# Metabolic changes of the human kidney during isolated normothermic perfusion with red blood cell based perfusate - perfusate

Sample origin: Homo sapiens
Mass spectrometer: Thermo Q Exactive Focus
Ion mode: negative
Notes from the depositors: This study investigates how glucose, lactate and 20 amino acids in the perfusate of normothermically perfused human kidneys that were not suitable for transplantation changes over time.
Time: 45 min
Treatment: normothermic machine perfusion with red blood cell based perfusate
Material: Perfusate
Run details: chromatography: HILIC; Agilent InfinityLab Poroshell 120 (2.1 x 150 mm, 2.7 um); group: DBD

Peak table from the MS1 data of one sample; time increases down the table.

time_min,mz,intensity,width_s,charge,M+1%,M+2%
13.00,197.012,4.9e4,6,-,-,-
13.00,659.986,4.5e4,13,-,-,-
13.00,174.893,2.4e5,5,-,-,-
13.00,159.066,3.3e4,5,-,-,-
13.01,202.035,4.1e4,22,-,-,-
13.01,151.040,3.1e4,14,-,-,-
13.02,140.986,6.7e4,25,-,-,-
13.02,207.014,4.5e4,21,-,-,-
13.02,344.818,3.2e4,8,-,-,-
13.03,140.972,1.7e5,4,-,-,-
13.03,175.020,1.4e5,2,-,-,-
13.03,111.008,1.0e5,26,-,-,-
13.03,174.012,6.5e4,364,-,-,-
13.03,290.077,3.3e4,5,-,-,-
13.03,177.982,3.2e4,5,-,-,-
13.03,125.899,3.8e4,3,-,-,-
13.04,94.990,9.3e4,315,-,-,-
13.04,311.168,3.1e4,10,-,-,-
13.04,214.910,3.9e4,27,-,-,-
13.05,187.097,3.3e4,2,-,-,-
13.05,216.853,3.3e4,7,-,-,-
13.05,209.030,5.5e4,19,-,-,-
13.05,76.979,4.2e4,8,-,-,-
13.05,149.108,3.2e4,13,-,-,-
13.06,80.974,2.5e5,39,-,-,-
13.06,388.876,7.7e4,32,-,-,-
13.06,329.030,5.1e4,43,-,-,-
13.06,197.012,3.7e4,13,-,-,-
13.07,158.969,4.2e4,36,-,-,-
13.07,151.061,3.3e4,6,-,-,-
13.07,158.127,3.0e4,9,-,-,-
13.07,78.959,2.2e5,3,-,-,-
13.07,140.973,1.2e5,7,-,-,-
13.08,84.009,6.4e4,5,-,-,-
13.08,125.900,3.8e4,4,-,-,-
13.09,174.907,5.7e4,12,-,-,-
13.13,84.009,6.5e4,9,-,-,-
13.14,125.900,5.0e4,4,-,-,-
13.14,98.972,3.4e4,41,-,-,-
13.14,196.864,3.4e4,12,-,-,-
13.15,115.007,2.7e5,17,-,-,-
13.17,216.853,2.7e5,9,-,-,-
13.17,85.999,3.0e4,2,-,-,-
13.17,214.859,4.1e4,10,-,-,-
13.17,172.088,3.1e4,2,-,-,-
13.18,217.853,8.5e4,8,-,-,-
13.19,174.908,4.6e4,6,-,-,-
13.19,125.900,4.5e4,3,-,-,-
13.19,318.360,3.1e4,17,-,-,-
13.21,548.866,2.2e5,50,-,-,-
13.21,294.831,5.5e4,9,-,-,-
13.21,174.899,7.9e4,8,-,-,-
13.22,140.971,7.9e4,7,-,-,-
13.22,187.098,3.1e4,7,-,-,-
13.22,131.071,5.6e4,40,-,-,-
13.23,129.019,2.8e5,379,-,-,-
13.23,467.047,8.0e4,28,-,-,-
13.24,115.007,2.5e5,4,-,-,-
13.24,175.007,5.1e4,4,-,-,-
13.24,119.000,5.0e4,16,-,-,-
13.24,156.893,4.0e4,26,-,-,-
13.24,130.060,3.7e4,7,-,-,-
13.24,533.067,4.7e4,32,-,-,-
13.24,125.900,4.3e4,4,-,-,-
13.24,145.050,3.2e4,13,-,-,-
13.26,256.947,6.2e4,104,-,-,-
13.26,175.019,2.7e5,3,-,-,-
13.26,352.924,2.0e5,130,-,-,-
13.26,174.907,5.4e4,7,-,-,-
13.28,174.893,2.5e5,2,-,-,-
13.28,185.154,3.2e4,38,-,-,-
13.28,115.007,2.7e5,25,-,-,-
13.29,463.044,1.5e5,95,-,-,-
13.29,117.056,3.5e4,9,-,-,-
13.29,125.900,3.8e4,2,-,-,-
13.29,191.055,3.1e4,6,-,-,-
13.30,176.063,3.7e4,24,-,-,-
13.30,201.123,3.2e4,14,-,-,-
13.32,175.019,2.6e5,1,-,-,-
13.33,199.957,3.1e4,4,-,-,-
13.34,175.016,2.2e5,5,-,-,-
13.34,292.892,9.3e4,313,-,-,-
13.34,84.009,5.8e4,37,-,-,-
13.35,118.999,4.7e4,4,-,-,-
13.35,125.900,4.4e4,10,-,-,-
13.36,175.005,4.7e4,4,-,-,-
13.37,370.077,3.2e4,6,-,-,-
13.37,176.935,3.0e4,6,-,-,-
13.37,88.988,2.4e5,62,-,-,-
13.37,146.024,3.0e4,4,-,-,-
13.38,96.977,6.2e4,10,-,-,-
13.38,174.908,3.2e4,2,-,-,-
13.38,193.911,6.0e4,17,-,-,-
13.39,464.036,1.6e5,359,-,-,-
13.41,638.005,7.9e4,166,-,-,-
13.41,158.127,3.0e4,50,-,-,-
13.42,175.019,2.6e5,16,-,-,-
13.42,194.409,6.2e4,9,-,-,-
13.42,141.062,5.6e4,8,-,-,-
13.42,252.944,3.1e4,78,-,-,-
13.42,406.840,3.5e4,10,-,-,-
13.42,182.988,3.3e4,24,-,-,-
13.46,175.017,2.3e5,2,-,-,-
13.46,174.893,1.9e5,2,-,-,-
13.48,78.958,2.7e5,2,-,-,-
13.49,140.973,4.2e4,3,-,-,-
13.49,175.006,5.9e4,5,-,-,-
13.49,140.972,4.6e4,9,-,-,-
13.49,119.070,4.0e4,3,-,-,-
13.49,156.893,3.8e4,55,-,-,-
13.51,174.895,2.5e5,3,-,-,-
13.51,445.034,3.8e4,7,-,-,-
13.51,80.012,4.6e4,31,-,-,-
13.52,78.958,2.6e5,5,-,-,-
13.53,140.986,6.4e4,16,-,-,-
13.53,125.900,4.6e4,6,-,-,-
13.55,141.061,4.4e4,15,-,-,-
13.56,174.899,6.7e4,6,-,-,-
13.56,125.900,4.3e4,5,-,-,-
13.58,78.958,2.6e5,2,-,-,-
13.59,272.924,1.3e5,134,-,-,-
13.60,76.970,5.0e4,6,-,-,-
13.60,118.999,4.4e4,9,-,-,-
13.62,146.025,3.6e4,11,-,-,-
13.63,78.958,2.7e5,7,-,-,-
13.63,174.895,2.5e5,13,-,-,-
13.63,85.029,5.0e4,20,-,-,-
13.63,172.088,3.5e4,30,-,-,-
13.63,144.975,1.0e5,58,-,-,-
13.64,76.979,3.1e4,8,-,-,-
13.65,221.066,3.1e4,37,-,-,-
13.67,78.958,2.6e5,5,-,-,-
13.67,111.009,6.2e4,20,-,-,-
13.68,174.892,1.9e5,3,-,-,-
13.68,125.900,3.7e4,5,-,-,-
13.68,76.970,4.9e4,5,-,-,-
13.69,583.974,6.1e4,32,-,-,-
13.70,149.108,3.1e4,15,-,-,-
13.70,174.907,4.5e4,27,-,-,-
13.71,174.898,9.5e4,6,-,-,-
13.71,125.900,4.1e4,3,-,-,-
13.73,209.030,3.1e4,22,-,-,-
13.74,96.977,7.2e4,25,-,-,-
13.75,123.021,1.1e5,175,-,-,-
13.75,318.360,3.0e4,16,-,-,-
13.76,78.958,2.6e5,8,-,-,-
13.76,115.007,2.4e5,30,-,-,-
13.76,141.061,3.8e4,40,-,-,-
13.76,130.060,3.2e4,2,-,-,-
13.77,444.031,2.4e5,341,-,-,-
13.78,174.895,2.4e5,18,-,-,-
13.78,174.896,1.5e5,4,-,-,-
13.78,117.019,7.1e4,344,-,-,-
13.78,187.097,3.1e4,28,-,-,-
13.80,125.900,4.7e4,5,-,-,-
13.81,76.970,5.4e4,3,-,-,-
13.81,118.999,4.5e4,2,-,-,-
13.81,74.033,3.7e4,32,-,-,-
13.82,156.894,3.5e4,40,-,-,-
13.82,175.005,4.1e4,6,-,-,-
13.83,332.909,9.8e4,216,-,-,-
13.83,172.088,3.1e4,8,-,-,-
13.84,175.021,9.6e4,3,-,-,-
13.85,76.979,3.3e4,13,-,-,-
13.86,141.062,3.3e4,6,-,-,-
13.87,175.016,2.1e5,4,-,-,-
13.87,109.040,1.2e5,155,-,-,-
13.89,175.006,4.4e4,7,-,-,-
13.89,125.900,4.9e4,6,-,-,-
13.91,175.018,2.4e5,14,-,-,-
13.91,96.977,6.6e4,6,-,-,-
13.91,84.009,5.5e4,12,-,-,-
13.91,119.069,5.3e4,10,-,-,-
13.92,80.974,1.8e5,115,-,-,-
13.92,125.899,3.4e4,5,-,-,-
13.92,78.958,2.5e5,7,-,-,-
13.94,174.892,1.5e5,5,-,-,-
13.95,78.958,2.5e5,6,-,-,-
13.95,96.977,5.9e4,9,-,-,-
13.96,76.970,6.9e4,2,-,-,-
13.98,76.979,3.3e4,7,-,-,-
13.99,175.019,2.4e5,16,-,-,-
13.99,78.958,2.2e5,4,-,-,-
14.00,76.970,5.2e4,2,-,-,-
14.01,191.055,4.2e4,29,-,-,-
14.01,140.973,3.1e4,10,-,-,-
14.02,125.900,4.7e4,7,-,-,-
14.02,174.907,4.5e4,19,-,-,-
14.04,76.970,5.7e4,2,-,-,-
14.05,78.958,2.3e5,4,-,-,-
14.05,175.005,4.7e4,26,-,-,-
14.06,125.900,3.9e4,2,-,-,-
14.06,174.893,2.0e5,5,-,-,-
14.09,119.071,4.2e4,9,-,-,-
14.10,175.006,5.0e4,2,-,-,-
14.11,174.893,2.0e5,6,-,-,-
14.11,76.979,3.1e4,16,-,-,-
14.13,78.958,2.6e5,9,-,-,-
14.13,88.988,1.9e5,25,-,-,-
14.13,76.970,5.9e4,6,-,-,-
14.13,119.069,5.2e4,20,-,-,-
14.13,96.977,6.9e4,5,-,-,-
14.14,111.009,6.6e4,22,-,-,-
14.16,175.022,6.1e4,5,-,-,-
14.16,125.900,4.0e4,7,-,-,-
14.19,115.007,2.3e5,8,-,-,-
14.19,78.958,2.2e5,1,-,-,-
14.21,174.899,5.8e4,6,-,-,-
14.21,151.061,3.2e4,33,-,-,-
14.22,76.970,6.6e4,5,-,-,-
14.22,96.977,6.6e4,2,-,-,-
14.22,145.050,3.2e4,12,-,-,-
14.23,175.017,2.2e5,4,-,-,-
14.23,78.958,2.0e5,3,-,-,-
14.23,287.397,3.9e4,3,-,-,-
14.25,125.900,3.9e4,10,-,-,-
14.25,76.970,5.8e4,1,-,-,-
14.27,85.029,5.6e4,31,-,-,-
14.29,78.958,2.4e5,7,-,-,-
14.29,119.000,5.3e4,37,-,-,-
14.29,96.977,6.9e4,7,-,-,-
14.32,84.009,5.2e4,43,-,-,-
14.35,217.853,1.9e5,3,-,-,-
14.35,294.830,1.7e5,3,1,31,11
14.35,174.892,9.4e4,3,-,-,-
14.35,214.859,8.9e4,3,-,-,-
14.35,96.977,6.2e4,2,-,-,-
14.35,218.851,4.9e4,3,-,-,-
14.36,78.959,2.2e5,10,-,-,-
14.36,272.887,2.0e5,246,-,-,-
14.40,174.907,4.1e4,6,-,-,-
14.42,175.005,4.1e4,8,-,-,-
14.42,115.007,2.3e5,15,1,6,-
14.43,130.060,3.1e4,6,-,-,-
14.45,78.958,2.3e5,4,-,-,-
14.45,156.893,3.1e4,8,-,-,-
14.46,111.000,5.7e4,11,-,-,-
14.46,125.900,5.5e4,10,-,-,-
14.47,96.977,7.3e4,7,-,-,-
14.47,175.018,2.2e5,4,-,-,-
14.47,174.892,1.2e5,1,-,-,-
14.47,119.069,5.7e4,4,-,-,-
14.48,85.029,5.2e4,16,-,-,-
14.49,76.970,5.7e4,3,-,-,-
14.50,92.034,2.1e5,39,-,-,-
14.52,78.958,2.3e5,8,-,-,-
14.52,196.903,3.0e4,9,-,-,-
14.53,175.020,1.7e5,2,-,-,-
14.55,174.907,4.0e4,4,-,-,-
14.56,119.000,5.1e4,8,-,-,-
14.56,125.899,3.3e4,3,-,-,-
14.56,156.894,3.0e4,9,-,-,-
14.57,88.988,1.7e5,5,-,-,-
14.57,199.957,3.0e4,29,-,-,-
14.57,113.024,3.0e4,5,-,-,-
14.57,96.977,6.6e4,5,-,-,-
14.57,130.060,3.5e4,2,-,-,-
14.58,175.005,3.8e4,12,-,-,-
14.62,174.892,8.9e4,2,-,-,-
14.62,130.060,3.4e4,6,-,-,-
14.63,78.958,2.3e5,10,-,-,-
14.63,175.018,2.0e5,11,-,-,-
14.64,96.977,7.2e4,3,-,-,-
14.66,78.958,2.0e5,5,-,-,-
14.67,174.907,3.7e4,14,-,-,-
14.67,156.894,3.4e4,6,-,-,-
14.68,174.895,1.9e5,2,-,-,-
14.68,96.977,8.0e4,9,-,-,-
14.69,174.893,1.9e5,3,-,-,-
14.69,76.970,5.7e4,10,-,-,-
14.71,119.069,5.4e4,9,-,-,-
14.71,130.060,3.1e4,12,-,-,-
14.72,88.988,1.7e5,9,-,-,-
14.75,78.958,2.1e5,6,-,-,-
14.75,125.900,4.6e4,23,-,-,-
14.75,185.154,3.6e4,55,-,-,-
14.75,115.007,2.2e5,15,-,-,-
14.75,76.970,5.2e4,2,-,-,-
14.76,175.007,4.3e4,5,-,-,-
14.76,156.894,3.2e4,8,-,-,-
14.78,174.895,2.0e5,6,-,-,-
14.79,78.958,2.1e5,7,-,-,-
14.81,96.977,7.0e4,3,-,-,-
14.82,115.007,2.1e5,8,-,-,-
14.82,175.017,2.0e5,4,-,-,-
14.82,76.970,6.4e4,5,-,-,-
14.82,119.069,5.3e4,6,-,-,-
14.83,88.988,1.6e5,24,-,-,-
14.86,78.958,2.0e5,5,-,-,-
14.86,174.895,1.9e5,4,-,-,-
14.86,175.021,8.6e4,2,-,-,-
14.87,119.069,4.8e4,2,-,-,-
14.88,175.018,2.0e5,4,-,-,-
14.89,119.070,5.5e4,5,-,-,-
14.91,76.970,5.9e4,4,-,-,-
14.91,125.900,4.5e4,4,-,-,-
14.91,78.958,2.0e5,5,-,-,-
14.91,196.903,3.4e4,4,-,-,-
14.93,76.970,6.0e4,6,-,-,-
14.95,145.098,1.5e5,137,-,-,-
14.95,115.007,1.9e5,2,-,-,-
14.95,125.900,4.6e4,5,-,-,-
14.95,118.999,4.4e4,3,-,-,-
14.96,174.907,4.1e4,5,-,-,-
14.97,84.009,4.4e4,12,-,-,-
14.99,174.894,2.0e5,3,-,-,-
15.01,217.853,6.0e4,6,-,-,-
15.02,216.853,2.6e5,6,-,-,-
15.02,78.958,2.1e5,2,-,-,-
15.02,174.899,5.2e4,12,-,-,-
15.04,294.831,6.6e4,6,-,-,-
15.04,196.903,3.7e4,7,-,-,-
15.05,78.958,2.0e5,10,-,-,-
15.06,174.894,1.9e5,10,-,-,-
15.06,119.000,5.5e4,13,-,-,-
15.06,175.006,4.0e4,5,-,-,-
15.07,174.907,4.3e4,5,-,-,-
15.07,76.970,5.5e4,5,-,-,-
15.08,174.892,1.3e5,4,-,-,-
15.09,78.958,1.9e5,5,-,-,-
15.11,78.958,1.3e5,2,-,-,-
15.13,78.959,1.2e5,1,-,-,-
15.14,175.019,1.8e5,3,-,-,-
15.15,125.900,3.8e4,12,-,-,-
15.15,84.009,4.4e4,15,-,-,-
15.15,196.903,3.1e4,6,-,-,-
15.17,85.029,5.5e4,252,-,-,-
15.17,130.060,4.4e4,10,-,-,-
15.22,136.991,5.9e4,143,-,-,-
15.22,125.900,4.3e4,4,-,-,-
15.22,174.907,3.6e4,12,-,-,-
15.24,76.970,5.8e4,4,-,-,-
15.24,115.007,2.1e5,18,-,-,-
15.24,78.958,1.9e5,7,-,-,-
15.25,84.009,4.2e4,5,-,-,-
15.27,224.095,6.4e4,386,-,-,-
15.27,196.903,3.2e4,4,-,-,-
15.28,115.007,2.0e5,7,-,-,-
15.29,175.017,1.9e5,10,-,-,-
15.29,175.005,3.4e4,7,-,-,-
15.30,174.892,8.7e4,4,-,-,-
15.30,125.900,3.4e4,5,-,-,-
15.31,175.019,1.8e5,10,-,-,-
15.31,119.070,5.5e4,7,-,-,-
15.32,156.894,3.1e4,36,-,-,-
15.33,125.900,4.6e4,2,-,-,-
15.35,175.005,3.6e4,3,-,-,-
15.36,221.066,3.3e4,20,-,-,-
15.38,174.895,1.9e5,36,-,-,-
15.38,196.903,4.2e4,5,-,-,-
15.40,76.970,6.2e4,8,-,-,-
15.40,196.903,4.7e4,4,-,-,-
15.40,174.899,4.5e4,6,-,-,-
15.40,130.060,3.2e4,14,-,-,-
15.41,96.977,8.1e4,39,-,-,-
15.41,119.069,5.5e4,5,-,-,-
15.41,125.900,3.9e4,6,-,-,-
15.41,181.071,3.2e4,44,-,-,-
15.42,78.958,1.8e5,13,-,-,-
15.43,174.892,1.2e5,6,-,-,-
15.43,140.986,7.8e4,109,-,-,-
15.45,119.000,5.4e4,29,-,-,-
15.46,78.958,1.8e5,3,-,-,-
15.46,88.988,1.5e5,262,-,-,-
15.46,175.006,4.0e4,7,-,-,-
15.48,117.056,3.3e4,32,-,-,-
15.48,76.970,5.4e4,6,-,-,-
15.49,175.017,1.8e5,5,-,-,-
15.50,174.893,1.3e5,5,-,-,-
15.50,111.009,7.0e4,180,-,-,-
15.50,196.903,4.2e4,12,-,-,-
15.52,78.958,1.9e5,9,-,-,-
15.52,76.970,6.1e4,3,-,-,-
15.54,125.900,3.2e4,6,-,-,-
15.55,174.899,4.4e4,9,-,-,-
15.55,115.007,1.9e5,10,-,-,-
15.56,130.060,3.4e4,3,-,-,-
15.58,445.033,3.3e4,33,-,-,-
15.61,78.958,1.8e5,6,-,-,-
15.67,78.958,1.8e5,4,-,-,-
15.70,174.899,4.3e4,19,-,-,-
15.71,115.007,1.9e5,11,-,-,-
15.71,156.894,3.0e4,20,-,-,-
15.73,78.958,1.6e5,6,-,-,-
15.74,92.034,2.4e5,73,-,-,-
15.74,90.027,4.5e4,221,-,-,-
15.75,78.958,1.8e5,4,-,-,-
15.75,76.970,5.8e4,12,-,-,-
15.75,228.009,3.0e4,4,-,-,-
15.76,175.005,3.8e4,8,-,-,-
15.76,174.905,3.5e4,4,-,-,-
15.76,130.060,3.2e4,11,-,-,-
15.77,196.903,5.0e4,12,-,-,-
15.79,136.991,6.2e4,32,-,-,-
15.80,175.018,1.7e5,9,-,-,-
15.80,185.118,3.1e4,40,-,-,-
15.82,174.907,3.8e4,33,-,-,-
15.83,174.893,1.5e5,3,-,-,-
15.83,125.900,4.0e4,14,-,-,-
15.83,118.999,4.7e4,8,-,-,-
